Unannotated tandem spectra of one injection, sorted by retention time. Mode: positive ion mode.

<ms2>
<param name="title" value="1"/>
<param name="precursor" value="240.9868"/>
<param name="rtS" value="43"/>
<peak_list>
<ion mz="103.930" intensity="0.38"/>
<ion mz="106.924" intensity="0.45"/>
<ion mz="116.970" intensity="0.43"/>
<ion mz="143.971" intensity="0.46"/>
<ion mz="148.984" intensity="0.55"/>
<ion mz="162.978" intensity="1.00"/>
<ion mz="163.068" intensity="0.17"/>
<ion mz="164.921" intensity="0.41"/>
<ion mz="171.037" intensity="0.39"/>
<ion mz="180.975" intensity="0.43"/>
<ion mz="189.866" intensity="0.45"/>
<ion mz="226.056" intensity="0.47"/>
</peak_list>
</ms2>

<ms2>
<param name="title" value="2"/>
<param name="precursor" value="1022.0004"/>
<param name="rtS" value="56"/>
<peak_list>
<ion mz="107.970" intensity="0.40"/>
<ion mz="320.271" intensity="0.04"/>
<ion mz="330.168" intensity="0.47"/>
<ion mz="335.148" intensity="0.25"/>
<ion mz="519.825" intensity="0.19"/>
<ion mz="594.740" intensity="0.16"/>
<ion mz="619.825" intensity="0.37"/>
<ion mz="663.847" intensity="0.31"/>
<ion mz="761.603" intensity="0.14"/>
<ion mz="785.728" intensity="0.19"/>
<ion mz="806.838" intensity="0.32"/>
<ion mz="820.668" intensity="0.04"/>
<ion mz="861.572" intensity="0.17"/>
<ion mz="943.987" intensity="1.00"/>
<ion mz="944.082" intensity="0.26"/>
<ion mz="944.989" intensity="0.48"/>
</peak_list>
</ms2>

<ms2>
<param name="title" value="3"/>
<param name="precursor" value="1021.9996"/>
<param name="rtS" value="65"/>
<peak_list>
<ion mz="101.001" intensity="0.34"/>
<ion mz="187.060" intensity="0.16"/>
<ion mz="452.745" intensity="0.35"/>
<ion mz="476.849" intensity="0.46"/>
<ion mz="479.194" intensity="0.20"/>
<ion mz="512.440" intensity="0.10"/>
<ion mz="531.129" intensity="0.19"/>
<ion mz="559.779" intensity="0.35"/>
<ion mz="562.853" intensity="0.43"/>
<ion mz="623.969" intensity="0.14"/>
<ion mz="629.105" intensity="0.26"/>
<ion mz="669.206" intensity="0.63"/>
<ion mz="719.123" intensity="0.30"/>
<ion mz="727.323" intensity="0.33"/>
<ion mz="734.068" intensity="0.23"/>
<ion mz="740.728" intensity="0.12"/>
<ion mz="759.654" intensity="0.16"/>
<ion mz="770.156" intensity="0.50"/>
<ion mz="772.400" intensity="0.22"/>
<ion mz="789.754" intensity="0.41"/>
<ion mz="808.348" intensity="0.10"/>
<ion mz="819.180" intensity="0.26"/>
<ion mz="943.892" intensity="0.18"/>
<ion mz="943.992" intensity="1.00"/>
<ion mz="944.065" intensity="0.42"/>
<ion mz="944.913" intensity="0.18"/>
<ion mz="944.980" intensity="0.27"/>
<ion mz="945.000" intensity="0.34"/>
</peak_list>
</ms2>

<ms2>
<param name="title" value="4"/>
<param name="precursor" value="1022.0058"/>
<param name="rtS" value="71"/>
<peak_list>
<ion mz="101.001" intensity="0.32"/>
<ion mz="183.067" intensity="0.28"/>
<ion mz="419.362" intensity="0.24"/>
<ion mz="433.806" intensity="0.25"/>
<ion mz="467.378" intensity="0.34"/>
<ion mz="520.855" intensity="0.27"/>
<ion mz="591.710" intensity="0.32"/>
<ion mz="629.765" intensity="0.13"/>
<ion mz="646.638" intensity="0.18"/>
<ion mz="654.893" intensity="0.10"/>
<ion mz="657.973" intensity="0.33"/>
<ion mz="673.192" intensity="0.22"/>
<ion mz="701.719" intensity="0.18"/>
<ion mz="707.811" intensity="0.41"/>
<ion mz="943.993" intensity="1.00"/>
<ion mz="944.962" intensity="0.30"/>
<ion mz="945.697" intensity="0.11"/>
</peak_list>
</ms2>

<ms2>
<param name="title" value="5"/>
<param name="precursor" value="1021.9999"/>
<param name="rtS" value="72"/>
<peak_list>
<ion mz="297.021" intensity="0.11"/>
<ion mz="310.125" intensity="0.30"/>
<ion mz="435.848" intensity="0.16"/>
<ion mz="529.705" intensity="0.39"/>
<ion mz="535.101" intensity="0.15"/>
<ion mz="593.455" intensity="0.37"/>
<ion mz="621.199" intensity="0.29"/>
<ion mz="643.893" intensity="0.29"/>
<ion mz="668.723" intensity="0.38"/>
<ion mz="674.857" intensity="0.24"/>
<ion mz="676.735" intensity="0.27"/>
<ion mz="921.967" intensity="0.22"/>
<ion mz="944.010" intensity="1.00"/>
<ion mz="944.056" intensity="0.15"/>
<ion mz="944.970" intensity="0.27"/>
<ion mz="945.973" intensity="0.22"/>
</peak_list>
</ms2>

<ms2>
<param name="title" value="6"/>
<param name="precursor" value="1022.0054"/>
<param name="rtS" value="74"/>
<peak_list>
<ion mz="120.973" intensity="0.04"/>
<ion mz="285.938" intensity="0.09"/>
<ion mz="392.472" intensity="0.04"/>
<ion mz="528.491" intensity="0.30"/>
<ion mz="574.911" intensity="0.21"/>
<ion mz="702.774" intensity="0.39"/>
<ion mz="748.664" intensity="0.29"/>
<ion mz="762.532" intensity="0.39"/>
<ion mz="841.588" intensity="0.38"/>
<ion mz="855.036" intensity="0.04"/>
<ion mz="929.147" intensity="0.09"/>
<ion mz="929.293" intensity="0.13"/>
<ion mz="943.993" intensity="1.00"/>
<ion mz="944.965" intensity="0.29"/>
<ion mz="945.955" intensity="0.22"/>
<ion mz="946.022" intensity="0.34"/>
<ion mz="949.061" intensity="0.16"/>
</peak_list>
</ms2>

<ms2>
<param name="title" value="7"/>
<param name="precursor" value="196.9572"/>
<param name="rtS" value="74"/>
<peak_list>
<ion mz="134.942" intensity="0.41"/>
<ion mz="138.951" intensity="0.27"/>
<ion mz="156.966" intensity="0.32"/>
<ion mz="174.974" intensity="1.00"/>
</peak_list>
</ms2>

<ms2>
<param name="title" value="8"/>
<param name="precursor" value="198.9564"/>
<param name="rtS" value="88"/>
<peak_list>
<ion mz="116.932" intensity="0.38"/>
<ion mz="124.999" intensity="0.35"/>
<ion mz="130.974" intensity="0.38"/>
<ion mz="138.952" intensity="0.41"/>
<ion mz="155.178" intensity="0.35"/>
<ion mz="156.966" intensity="0.64"/>
<ion mz="157.058" intensity="0.08"/>
<ion mz="171.968" intensity="0.34"/>
<ion mz="174.972" intensity="1.00"/>
</peak_list>
</ms2>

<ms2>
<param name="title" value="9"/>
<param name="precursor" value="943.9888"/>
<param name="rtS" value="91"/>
<peak_list>
<ion mz="695.549" intensity="0.25"/>
<ion mz="705.996" intensity="0.30"/>
<ion mz="715.792" intensity="0.33"/>
<ion mz="730.322" intensity="0.30"/>
<ion mz="743.977" intensity="0.29"/>
<ion mz="753.715" intensity="0.16"/>
<ion mz="769.737" intensity="0.34"/>
<ion mz="829.971" intensity="0.34"/>
<ion mz="943.994" intensity="1.00"/>
</peak_list>
</ms2>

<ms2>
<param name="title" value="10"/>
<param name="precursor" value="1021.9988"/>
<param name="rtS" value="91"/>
<peak_list>
<ion mz="107.970" intensity="0.36"/>
<ion mz="158.962" intensity="0.47"/>
<ion mz="391.238" intensity="0.27"/>
<ion mz="396.484" intensity="0.49"/>
<ion mz="448.011" intensity="0.17"/>
<ion mz="501.881" intensity="0.05"/>
<ion mz="584.730" intensity="0.41"/>
<ion mz="678.003" intensity="0.35"/>
<ion mz="728.655" intensity="0.48"/>
<ion mz="748.805" intensity="0.26"/>
<ion mz="764.671" intensity="0.30"/>
<ion mz="791.148" intensity="0.34"/>
<ion mz="796.695" intensity="0.41"/>
<ion mz="815.977" intensity="0.32"/>
<ion mz="834.605" intensity="0.36"/>
<ion mz="842.957" intensity="0.15"/>
<ion mz="924.288" intensity="0.05"/>
<ion mz="928.977" intensity="0.26"/>
<ion mz="943.999" intensity="0.86"/>
<ion mz="944.012" intensity="1.00"/>
<ion mz="944.608" intensity="0.35"/>
<ion mz="945.000" intensity="0.34"/>
<ion mz="949.048" intensity="0.35"/>
</peak_list>
</ms2>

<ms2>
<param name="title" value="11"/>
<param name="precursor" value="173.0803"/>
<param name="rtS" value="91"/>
<peak_list>
<ion mz="116.927" intensity="0.69"/>
<ion mz="131.075" intensity="1.00"/>
<ion mz="138.953" intensity="0.82"/>
<ion mz="156.012" intensity="0.09"/>
</peak_list>
</ms2>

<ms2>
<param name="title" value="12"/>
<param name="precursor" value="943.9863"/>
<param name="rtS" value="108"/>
<peak_list>
<ion mz="107.976" intensity="0.54"/>
<ion mz="113.982" intensity="0.05"/>
<ion mz="146.169" intensity="0.25"/>
<ion mz="213.828" intensity="0.12"/>
<ion mz="312.372" intensity="0.05"/>
<ion mz="424.471" intensity="0.35"/>
<ion mz="441.960" intensity="0.26"/>
<ion mz="542.185" intensity="0.45"/>
<ion mz="579.788" intensity="0.31"/>
<ion mz="672.768" intensity="0.15"/>
<ion mz="706.842" intensity="0.18"/>
<ion mz="817.170" intensity="0.22"/>
<ion mz="943.984" intensity="1.00"/>
</peak_list>
</ms2>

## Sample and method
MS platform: maXis
Method: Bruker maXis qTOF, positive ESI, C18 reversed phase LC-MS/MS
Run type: standard
Material: natural product library compound MLS001141329
Study: NIH Natural Products Library
